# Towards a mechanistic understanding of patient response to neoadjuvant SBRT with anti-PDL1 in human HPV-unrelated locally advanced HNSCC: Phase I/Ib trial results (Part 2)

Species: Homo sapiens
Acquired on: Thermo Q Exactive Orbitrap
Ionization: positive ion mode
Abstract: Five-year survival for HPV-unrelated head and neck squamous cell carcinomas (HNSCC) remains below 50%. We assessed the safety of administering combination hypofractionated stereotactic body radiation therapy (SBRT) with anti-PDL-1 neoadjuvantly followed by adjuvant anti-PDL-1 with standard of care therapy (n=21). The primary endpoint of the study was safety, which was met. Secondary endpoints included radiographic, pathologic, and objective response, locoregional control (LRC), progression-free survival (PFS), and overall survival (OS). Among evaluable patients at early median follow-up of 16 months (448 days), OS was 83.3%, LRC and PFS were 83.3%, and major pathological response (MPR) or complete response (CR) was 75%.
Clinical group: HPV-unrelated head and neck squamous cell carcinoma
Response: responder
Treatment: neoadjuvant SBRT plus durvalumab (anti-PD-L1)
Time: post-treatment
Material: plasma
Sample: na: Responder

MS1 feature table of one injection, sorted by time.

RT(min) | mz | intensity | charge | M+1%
2.85 | 788.670 | 3.6e3 | - | -
2.85 | 502.291 | 3.6e3 | - | -
2.85 | 582.295 | 3.5e3 | - | -
2.85 | 783.068 | 3.4e3 | - | -
2.85 | 624.280 | 3.3e3 | - | -
2.85 | 218.978 | 3.2e3 | - | -
2.85 | 224.988 | 3.2e3 | - | -
2.85 | 773.653 | 2.9e3 | - | -
2.85 | 497.343 | 2.2e3 | - | -
2.85 | 643.588 | 2.0e3 | - | -
2.85 | 815.631 | 1.9e3 | - | -
2.85 | 766.536 | 1.8e3 | - | -
2.85 | 183.020 | 1.8e3 | - | -
2.85 | 512.334 | 1.7e3 | - | -
2.85 | 340.348 | 1.5e3 | - | -
2.86 | 256.263 | 1.0e4 | - | -
2.86 | 774.598 | 4.2e3 | - | -
2.86 | 219.976 | 3.9e3 | - | -
2.86 | 742.537 | 3.6e3 | - | -
2.86 | 172.956 | 2.5e3 | - | -
2.86 | 199.015 | 2.5e3 | - | -
2.86 | 814.536 | 2.4e3 | - | -
2.86 | 252.174 | 2.3e3 | - | -
2.86 | 733.557 | 2.0e3 | - | -
2.86 | 839.633 | 1.8e3 | - | -
2.86 | 864.515 | 1.8e3 | - | -
2.86 | 174.957 | 9.6e3 | - | -
2.86 | 834.654 | 2.0e3 | - | -
2.86 | 774.541 | 1.3e3 | - | -
2.87 | 140.082 | 6.8e4 | - | -
2.87 | 179.093 | 1.8e4 | - | -
2.87 | 71.060 | 9.1e3 | - | -
2.87 | 120.056 | 7.6e3 | - | -
2.87 | 149.082 | 6.5e3 | - | -
2.87 | 100.039 | 5.2e3 | - | -
2.87 | 98.961 | 1.9e3 | - | -
2.87 | 130.050 | 1.6e3 | - | -
2.87 | 114.016 | 1.6e3 | - | -
2.87 | 231.251 | 1.4e3 | - | -
2.88 | 188.979 | 1.5e3 | - | -
2.89 | 496.328 | 2.1e3 | - | -
2.89 | 240.232 | 2.0e3 | - | -
2.89 | 867.543 | 2.0e3 | - | -
2.89 | 195.994 | 1.6e3 | - | -
2.90 | 81.045 | 6.4e4 | 1 | 5
2.90 | 84.057 | 1.5e4 | - | -
2.90 | 282.279 | 8.3e3 | - | -
2.90 | 110.071 | 6.9e3 | - | -
2.90 | 84.044 | 4.5e3 | - | -
2.90 | 326.378 | 1.4e3 | - | -
2.90 | 172.103 | 1.3e3 | - | -
2.91 | 508.376 | 4.0e3 | - | -
2.91 | 840.510 | 2.4e3 | - | -
2.91 | 716.523 | 2.0e3 | - | -
2.91 | 574.264 | 1.8e3 | - | -
2.91 | 761.642 | 1.8e3 | - | -
2.91 | 221.994 | 1.5e3 | - | -
2.92 | 494.324 | 7.9e4 | 1 | 30
2.92 | 517.309 | 5.1e3 | - | -
2.92 | 794.060 | 3.0e3 | - | -
2.92 | 198.017 | 1.8e3 | - | -
2.92 | 285.334 | 1.8e3 | - | -
2.93 | 268.263 | 1.1e4 | - | -
2.93 | 185.007 | 1.3e3 | - | -
2.95 | 121.023 | 3.4e3 | - | -
2.95 | 152.047 | 2.9e3 | - | -
2.95 | 631.803 | 2.2e3 | - | -
2.95 | 282.168 | 1.8e3 | - | -
2.96 | 105.953 | 3.4e4 | - | -
2.96 | 516.306 | 1.8e4 | - | -
2.96 | 216.981 | 8.2e3 | - | -
2.96 | 795.069 | 5.3e3 | - | -
2.96 | 354.336 | 4.7e3 | - | -
2.96 | 797.528 | 3.3e3 | - | -
2.96 | 752.520 | 3.3e3 | - | -
2.96 | 781.617 | 3.1e3 | - | -
2.96 | 803.539 | 2.4e3 | - | -
2.96 | 818.567 | 1.7e3 | - | -
2.96 | 532.279 | 1.3e3 | - | -
2.96 | 727.570 | 1.3e3 | - | -
2.97 | 731.542 | 4.5e3 | - | -
2.97 | 798.538 | 3.7e3 | - | -
2.97 | 781.053 | 3.6e3 | - | -
2.97 | 570.355 | 3.5e3 | - | -
2.97 | 199.180 | 3.3e3 | - | -
2.97 | 766.536 | 2.4e3 | - | -
2.97 | 326.378 | 1.9e3 | - | -
2.97 | 214.180 | 1.8e3 | - | -
2.97 | 226.159 | 1.6e3 | - | -
2.97 | 823.543 | 1.5e3 | - | -
2.97 | 340.348 | 1.4e3 | - | -
2.97 | 153.045 | 1.3e3 | - | -
2.97 | 388.318 | 1.3e3 | - | -
2.97 | 110.522 | 1.4e3 | - | -
2.98 | 87.092 | 1.7e3 | - | -
2.98 | 184.133 | 1.4e3 | - | -
2.99 | 81.045 | 1.1e5 | 1 | 5
2.99 | 113.071 | 8.0e4 | - | -
2.99 | 140.082 | 7.8e4 | - | -
2.99 | 99.055 | 4.0e4 | - | -
2.99 | 95.060 | 3.5e4 | - | -
2.99 | 98.071 | 2.4e4 | - | -
2.99 | 163.098 | 2.4e4 | - | -
2.99 | 179.093 | 1.9e4 | - | -
2.99 | 71.060 | 1.8e4 | - | -
2.99 | 110.071 | 1.2e4 | - | -
2.99 | 152.082 | 1.0e4 | - | -
2.99 | 120.056 | 8.3e3 | - | -
2.99 | 100.039 | 7.7e3 | - | -
2.99 | 149.082 | 6.6e3 | - | -
2.99 | 86.060 | 2.7e3 | - | -
2.99 | 85.076 | 2.4e3 | - | -
2.99 | 482.324 | 2.2e3 | - | -
2.99 | 819.572 | 1.8e3 | - | -
3.00 | 366.336 | 7.1e3 | - | -
3.00 | 747.608 | 1.4e3 | - | -
3.01 | 122.924 | 6.9e3 | - | -
3.01 | 106.951 | 4.0e3 | - | -
3.01 | 148.993 | 3.9e3 | - | -
3.01 | 123.941 | 3.7e3 | - | -
3.01 | 139.050 | 1.5e3 | - | -
3.02 | 105.953 | 3.6e4 | - | -
3.02 | 109.522 | 2.2e3 | - | -
3.02 | 78.031 | 2.1e3 | - | -
3.02 | 164.998 | 1.7e3 | - | -
3.02 | 137.025 | 1.6e3 | - | -
3.02 | 182.018 | 1.5e3 | - | -
3.03 | 244.190 | 8.8e3 | - | -
3.03 | 452.394 | 3.1e3 | - | -
3.03 | 751.574 | 2.3e3 | - | -
3.03 | 198.185 | 1.7e3 | - | -
3.03 | 188.978 | 1.4e3 | - | -
3.03 | 80.948 | 1.1e5 | - | -
3.03 | 121.974 | 5.3e4 | - | -
3.03 | 82.945 | 3.6e4 | - | -
3.03 | 102.066 | 2.8e4 | - | -
3.03 | 123.971 | 1.7e4 | - | -
3.03 | 228.196 | 1.5e4 | 1 | 20
3.03 | 226.180 | 9.1e3 | - | -
3.03 | 96.922 | 7.4e3 | - | -
3.03 | 138.906 | 6.5e3 | - | -
3.03 | 139.915 | 6.5e3 | - | -
3.03 | 408.368 | 5.4e3 | - | -
3.03 | 116.107 | 5.1e3 | - | -
3.03 | 179.933 | 4.8e3 | - | -
3.03 | 469.388 | 4.8e3 | - | -
3.03 | 107.967 | 4.2e3 | - | -
3.03 | 457.350 | 3.2e3 | - | -
3.03 | 375.214 | 3.0e3 | - | -
3.03 | 103.075 | 2.9e3 | - | -
3.03 | 209.153 | 2.7e3 | - | -
3.03 | 181.930 | 2.6e3 | - | -
3.03 | 733.615 | 2.5e3 | - | -
3.03 | 216.923 | 2.0e3 | - | -
3.03 | 364.342 | 1.8e3 | - | -
3.03 | 771.572 | 1.7e3 | - | -
3.03 | 167.999 | 1.6e3 | - | -
3.03 | 192.138 | 1.6e3 | - | -
3.03 | 90.091 | 1.6e3 | - | -
3.04 | 105.953 | 3.8e4 | - | -
3.04 | 236.998 | 1.4e4 | - | -
3.04 | 103.050 | 4.0e3 | - | -
3.04 | 187.126 | 3.7e3 | - | -
3.04 | 140.903 | 3.7e3 | - | -
3.04 | 369.297 | 3.0e3 | - | -
3.04 | 162.907 | 3.0e3 | - | -
3.04 | 151.123 | 1.7e3 | - | -
3.04 | 167.101 | 1.6e3 | - | -
3.04 | 185.988 | 1.3e3 | - | -
3.05 | 524.370 | 8.0e4 | 1 | 30
3.05 | 140.082 | 4.9e4 | - | -
3.05 | 546.352 | 2.8e4 | 1 | 34
3.05 | 756.553 | 2.4e4 | 1 | 46
3.05 | 179.093 | 2.4e4 | - | -
3.05 | 136.087 | 1.1e4 | - | -
3.05 | 769.557 | 7.4e3 | - | -
3.05 | 838.509 | 7.2e3 | - | -
3.05 | 152.082 | 6.6e3 | - | -
3.05 | 866.540 | 5.0e3 | - | -
3.05 | 132.056 | 4.8e3 | - | -
3.05 | 790.535 | 3.1e3 | - | -
3.05 | 798.598 | 2.8e3 | - | -
3.05 | 797.587 | 2.8e3 | - | -
3.05 | 840.519 | 2.7e3 | - | -
3.05 | 767.574 | 2.5e3 | - | -
3.05 | 112.519 | 2.5e3 | - | -
3.05 | 864.519 | 2.4e3 | - | -
3.05 | 838.629 | 2.3e3 | - | -
3.05 | 196.865 | 2.2e3 | - | -
3.05 | 631.803 | 2.1e3 | - | -
3.05 | 364.357 | 2.1e3 | - | -
3.05 | 697.525 | 2.1e3 | - | -
3.05 | 797.622 | 2.0e3 | - | -
3.05 | 822.538 | 1.7e3 | - | -
3.05 | 814.535 | 1.6e3 | - | -
3.05 | 727.567 | 1.5e3 | - | -
3.06 | 98.071 | 1.0e4 | - | -
3.06 | 71.060 | 8.4e3 | - | -
3.06 | 540.446 | 5.4e3 | - | -
3.06 | 807.067 | 2.6e3 | - | -
3.06 | 834.654 | 2.4e3 | - | -
3.06 | 116.082 | 1.9e3 | - | -
3.06 | 745.591 | 1.8e3 | - | -
3.06 | 224.988 | 1.7e3 | - | -
3.06 | 772.617 | 1.7e3 | - | -
3.07 | 778.535 | 5.9e3 | 1 | 61
3.07 | 148.935 | 2.1e3 | - | -
3.08 | 496.420 | 5.9e3 | - | -
3.08 | 604.311 | 3.2e3 | - | -
3.08 | 867.543 | 2.3e3 | - | -
3.08 | 750.542 | 2.2e3 | - | -
3.08 | 125.000 | 1.9e3 | - | -
3.09 | 112.112 | 1.9e3 | - | -
3.09 | 179.093 | 2.3e4 | - | -
3.10 | 140.082 | 5.5e4 | 1 | 7
3.10 | 98.071 | 1.6e4 | - | -
3.10 | 120.055 | 5.5e3 | - | -
3.10 | 256.263 | 5.2e3 | - | -
3.10 | 172.975 | 4.7e3 | - | -
3.10 | 413.323 | 3.7e3 | - | -
3.10 | 784.076 | 3.0e3 | - | -
3.10 | 109.022 | 2.0e3 | - | -
3.10 | 550.627 | 1.9e3 | - | -
3.10 | 445.367 | 1.5e3 | - | -
3.10 | 226.159 | 1.5e3 | - | -
3.10 | 221.994 | 1.4e3 | - | -
3.11 | 81.045 | 8.9e4 | - | -
3.11 | 113.071 | 6.0e4 | 1 | 6
3.11 | 99.055 | 2.8e4 | - | -
3.11 | 85.040 | 1.4e4 | - | -
3.11 | 71.060 | 9.2e3 | - | -
3.11 | 85.084 | 8.1e3 | - | -
3.11 | 112.021 | 3.1e3 | - | -
3.11 | 135.117 | 2.2e3 | - | -
3.11 | 111.055 | 2.1e3 | - | -
3.11 | 129.102 | 1.3e3 | - | -
3.12 | 84.057 | 1.3e4 | - | -
3.12 | 87.092 | 4.7e3 | - | -
3.12 | 172.152 | 3.0e3 | - | -
3.12 | 132.102 | 2.4e3 | - | -
3.12 | 115.095 | 2.0e3 | - | -
3.12 | 184.112 | 1.9e3 | - | -
3.12 | 172.103 | 1.6e3 | - | -
3.12 | 79.042 | 1.2e3 | - | -
3.13 | 135.084 | 6.1e3 | - | -
3.13 | 103.095 | 3.8e3 | - | -
3.13 | 228.232 | 2.3e3 | - | -
3.13 | 90.091 | 1.7e3 | - | -
3.13 | 791.575 | 1.4e3 | - | -
3.13 | 774.597 | 1.3e3 | - | -
3.14 | 103.955 | 9.4e4 | - | -
3.14 | 102.074 | 2.9e4 | - | -
3.14 | 796.524 | 9.3e3 | 1 | 38
3.14 | 820.525 | 3.4e3 | - | -
3.14 | 174.128 | 3.3e3 | - | -
3.14 | 824.554 | 3.0e3 | - | -
3.14 | 137.096 | 2.4e3 | - | -
3.14 | 120.102 | 2.3e3 | - | -
3.14 | 299.110 | 2.1e3 | - | -
3.14 | 562.326 | 1.9e3 | - | -
3.14 | 172.169 | 1.5e3 | - | -
3.15 | 133.530 | 3.7e3 | - | -
3.15 | 226.216 | 2.6e3 | - | -
3.15 | 808.075 | 2.2e3 | - | -
3.15 | 179.064 | 2.0e3 | - | -
3.15 | 272.221 | 1.7e3 | - | -
3.16 | 380.209 | 5.1e3 | - | -
3.17 | 252.174 | 1.9e3 | - | -
3.17 | 195.123 | 1.9e3 | - | -
3.17 | 91.504 | 1.5e3 | - | -
3.17 | 382.205 | 1.5e3 | - | -
3.19 | 93.057 | 2.1e3 | - | -
3.20 | 362.305 | 5.8e3 | - | -
3.20 | 697.525 | 1.8e3 | - | -
3.21 | 84.057 | 9.1e3 | - | -
3.21 | 310.310 | 5.3e3 | - | -
3.21 | 135.117 | 2.0e3 | - | -
3.21 | 770.600 | 1.6e3 | - | -
3.22 | 140.082 | 9.4e4 | 1 | 7
3.22 | 179.093 | 3.7e4 | 1 | 9
3.22 | 122.071 | 3.0e4 | - | -
3.22 | 136.087 | 2.4e4 | - | -
3.22 | 161.082 | 1.8e4 | - | -
3.22 | 137.082 | 1.1e4 | - | -
3.22 | 148.087 | 8.5e3 | - | -
3.22 | 134.071 | 8.2e3 | - | -
3.22 | 160.074 | 7.7e3 | - | -
3.22 | 135.067 | 6.3e3 | - | -
3.22 | 154.097 | 6.1e3 | - | -
3.22 | 121.063 | 4.6e3 | - | -
3.22 | 147.066 | 4.6e3 | - | -
3.22 | 202.109 | 4.1e3 | - | -
3.22 | 206.104 | 4.1e3 | - | -
3.22 | 193.108 | 3.7e3 | - | -
3.22 | 123.055 | 3.4e3 | - | -
3.22 | 150.103 | 2.9e3 | - | -
3.22 | 188.979 | 2.1e3 | - | -
3.23 | 81.045 | 1.0e5 | - | -
3.23 | 99.055 | 3.5e4 | - | -
3.23 | 163.098 | 3.1e4 | 1 | 8
3.23 | 98.071 | 1.8e4 | - | -
3.23 | 138.066 | 1.3e4 | - | -
3.23 | 152.082 | 1.1e4 | - | -
3.23 | 79.990 | 8.0e3 | - | -
3.23 | 175.098 | 7.7e3 | - | -
3.23 | 120.056 | 6.6e3 | - | -
3.23 | 135.079 | 6.4e3 | - | -
3.23 | 96.068 | 5.7e3 | - | -
3.23 | 109.076 | 5.2e3 | - | -
3.23 | 165.077 | 4.5e3 | - | -
3.23 | 177.077 | 4.3e3 | - | -
3.23 | 112.021 | 3.9e3 | - | -
3.23 | 123.092 | 3.8e3 | - | -
3.23 | 131.081 | 2.3e3 | - | -
3.23 | 788.670 | 2.2e3 | - | -
3.23 | 218.978 | 2.2e3 | - | -
3.23 | 177.113 | 2.0e3 | - | -
3.23 | 167.101 | 1.6e3 | - | -
3.24 | 103.955 | 1.1e5 | - | -
3.24 | 100.063 | 2.7e4 | - | -
3.24 | 85.040 | 1.6e4 | - | -
3.24 | 72.068 | 8.1e3 | - | -
3.24 | 100.039 | 6.8e3 | - | -
3.24 | 96.056 | 6.6e3 | - | -
3.24 | 123.964 | 6.6e3 | - | -
3.24 | 72.044 | 6.1e3 | - | -
3.24 | 108.056 | 5.0e3 | - | -
3.24 | 75.055 | 4.1e3 | - | -
3.24 | 125.084 | 2.9e3 | - | -
3.24 | 111.055 | 2.7e3 | - | -
3.24 | 231.251 | 2.7e3 | - | -
3.24 | 864.519 | 2.5e3 | 1 | 59
3.24 | 566.321 | 2.2e3 | - | -
3.24 | 155.154 | 2.1e3 | - | -
3.24 | 252.195 | 2.0e3 | - | -
3.24 | 97.040 | 1.7e3 | - | -
3.24 | 139.050 | 1.6e3 | - | -
3.24 | 182.018 | 1.5e3 | - | -
3.24 | 164.143 | 1.2e3 | - | -
3.25 | 520.339 | 9.1e4 | 1 | 28
3.25 | 542.321 | 3.2e4 | 1 | 28
3.25 | 701.558 | 1.5e4 | - | -
3.25 | 814.687 | 7.9e3 | - | -
3.25 | 794.566 | 7.0e3 | - | -
3.25 | 786.657 | 5.2e3 | - | -
3.25 | 726.560 | 5.1e3 | - | -
3.25 | 835.664 | 4.8e3 | - | -
3.25 | 140.068 | 3.6e3 | - | -
3.25 | 174.953 | 2.4e3 | - | -
3.25 | 240.232 | 2.4e3 | - | -
3.25 | 689.559 | 2.2e3 | - | -
3.25 | 296.294 | 1.9e3 | - | -
3.25 | 783.067 | 1.8e3 | - | -
3.25 | 550.387 | 1.7e3 | - | -
3.26 | 102.091 | 4.5e4 | - | -
3.26 | 71.060 | 1.4e4 | - | -
3.26 | 124.051 | 1.2e4 | - | -
3.26 | 768.552 | 8.9e3 | - | -
3.26 | 838.509 | 7.7e3 | - | -
3.26 | 85.076 | 7.5e3 | - | -
3.26 | 139.915 | 6.4e3 | - | -
3.26 | 117.066 | 6.3e3 | - | -
3.26 | 213.983 | 6.2e3 | - | -
3.26 | 82.065 | 6.1e3 | - | -
3.26 | 114.074 | 5.2e3 | - | -
3.26 | 143.118 | 4.6e3 | - | -
3.26 | 197.103 | 3.8e3 | - | -
3.26 | 107.060 | 3.7e3 | - | -
3.26 | 98.047 | 3.3e3 | - | -
3.26 | 829.554 | 2.7e3 | - | -
3.26 | 123.941 | 2.7e3 | - | -
3.26 | 118.050 | 2.4e3 | - | -
3.26 | 282.168 | 2.2e3 | - | -
3.26 | 746.568 | 2.1e3 | - | -
3.26 | 97.063 | 1.9e3 | - | -
3.26 | 112.063 | 1.9e3 | - | -
3.26 | 340.348 | 1.6e3 | - | -
3.26 | 79.042 | 1.5e3 | - | -
3.26 | 130.533 | 3.4e3 | - | -
3.26 | 138.995 | 3.3e3 | - | -
3.26 | 268.263 | 2.8e3 | - | -
3.26 | 133.530 | 2.1e3 | - | -
3.26 | 364.357 | 1.9e3 | - | -
3.26 | 215.125 | 1.8e3 | - | -
3.27 | 600.280 | 3.3e3 | - | -
3.27 | 199.015 | 1.3e3 | - | -
3.28 | 717.590 | 1.6e3 | - | -
3.29 | 163.001 | 5.7e3 | - | -
3.29 | 862.509 | 2.8e3 | 1 | 76
3.29 | 109.022 | 2.7e3 | - | -
3.29 | 110.522 | 2.4e3 | - | -
3.29 | 155.154 | 2.0e3 | - | -
3.29 | 868.542 | 1.8e3 | - | -
3.29 | 150.932 | 1.4e3 | - | -
3.30 | 836.668 | 2.6e3 | - | -
3.30 | 443.334 | 2.3e3 | - | -
3.30 | 752.520 | 2.0e3 | - | -
3.30 | 697.524 | 1.8e3 | - | -
3.30 | 93.057 | 1.5e3 | - | -
3.31 | 154.990 | 7.2e3 | - | -
